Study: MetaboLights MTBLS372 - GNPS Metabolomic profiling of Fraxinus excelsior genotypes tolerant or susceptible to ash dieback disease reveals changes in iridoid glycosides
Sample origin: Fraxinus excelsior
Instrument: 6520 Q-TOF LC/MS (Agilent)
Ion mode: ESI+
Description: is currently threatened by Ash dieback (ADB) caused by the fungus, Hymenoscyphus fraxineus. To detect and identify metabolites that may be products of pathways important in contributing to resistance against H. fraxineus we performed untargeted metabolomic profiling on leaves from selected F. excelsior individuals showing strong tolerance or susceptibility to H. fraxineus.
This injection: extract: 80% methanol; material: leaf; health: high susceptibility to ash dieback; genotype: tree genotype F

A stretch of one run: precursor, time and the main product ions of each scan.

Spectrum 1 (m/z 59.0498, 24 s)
> [59.0494, 100]
> [43.0570, 17]
> [42.0342, 13]
> [41.0389, 12]
> [43.0170, 10]
> [42.1102, 2]
> [44.0112, 2]
> [45.1449, 1]
> [45.1224, 1]

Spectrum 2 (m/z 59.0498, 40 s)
> [59.0507, 100]
> [42.0318, 14]
> [40.4967, 14]
> [41.0417, 8]
> [45.0513, 3]
> [41.0937, 3]
> [54.9852, 2]
> [43.0158, 2]
> [41.1638, 1]
> [41.3382, 1]

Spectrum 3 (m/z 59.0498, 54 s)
> [59.0503, 100]
> [40.4957, 14]
> [42.0332, 7]
> [41.0392, 3]
> [53.0228, 2]
> [48.3854, 2]

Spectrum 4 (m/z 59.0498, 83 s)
> [59.0491, 100]
> [41.0383, 24]
> [42.0319, 5]
> [43.0500, 3]
> [44.0175, 2]
> [47.6255, 2]
> [57.0307, 1]
> [43.0255, 1]

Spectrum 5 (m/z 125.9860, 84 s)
> [84.9600, 100]
> [108.0480, 20]
> [44.0527, 9]
> [109.0272, 8]
> [70.0637, 8]
> [81.0181, 6]
> [67.9317, 5]
> [85.9653, 5]
> [80.0501, 5]
> [85.0424, 4]
> [69.9816, 4]

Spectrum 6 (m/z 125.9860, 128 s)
> [84.9588, 100]
> [40.9709, 22]
> [78.0192, 15]
> [84.0796, 15]
> [49.0000, 11]
> [41.0369, 10]
> [85.9287, 7]
> [56.9390, 7]
> [68.9824, 6]
> [108.0435, 6]
> [107.9771, 6]
> [59.0503, 5]
> [66.0179, 4]

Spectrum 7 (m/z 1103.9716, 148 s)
> [983.9306, 100]
> [182.9728, 77]
> [1103.9749, 55]
> [985.9249, 43]
> [184.9708, 36]
> [984.9286, 34]
> [986.9086, 19]
> [987.9216, 16]
> [183.9756, 15]
> [401.8844, 12]
> [989.2007, 9]
> [183.0607, 9]
> [965.1937, 7]
> [184.0457, 7]
> [299.1557, 6]
> [527.1136, 5]
> [987.7522, 5]
> [396.1299, 5]
> [433.0941, 4]
> [450.3169, 4]
> [991.3525, 4]
> [455.7336, 4]
> [178.8890, 4]

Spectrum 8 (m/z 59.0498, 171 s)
> [59.0507, 100]
> [40.4956, 44]
> [47.5067, 13]
> [41.0373, 10]
> [43.0564, 9]
> [44.0251, 7]
> [46.5078, 5]
> [42.0492, 4]
> [41.2298, 3]
> [47.5426, 2]
> [41.2162, 2]
> [47.5696, 2]

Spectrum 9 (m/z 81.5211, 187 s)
> [42.0347, 100]
> [40.9717, 5]
> [61.0076, 5]
> [43.0541, 4]

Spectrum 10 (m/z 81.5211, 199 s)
> [42.0348, 100]
> [40.9635, 10]
> [43.0519, 4]

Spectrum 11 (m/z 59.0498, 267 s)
> [59.0488, 100]
> [41.0391, 18]
> [43.0532, 6]
> [42.0336, 4]
> [41.1906, 1]
> [42.0757, 1]

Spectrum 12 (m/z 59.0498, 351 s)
> [59.0499, 100]
> [41.0377, 16]
> [48.9988, 11]
> [42.0337, 5]
> [42.0488, 3]
> [44.0249, 3]
> [44.0495, 2]
> [40.4996, 2]
> [46.9472, 2]
> [49.0329, 1]
> [49.0542, 1]
> [41.1877, 1]
> [41.0896, 1]
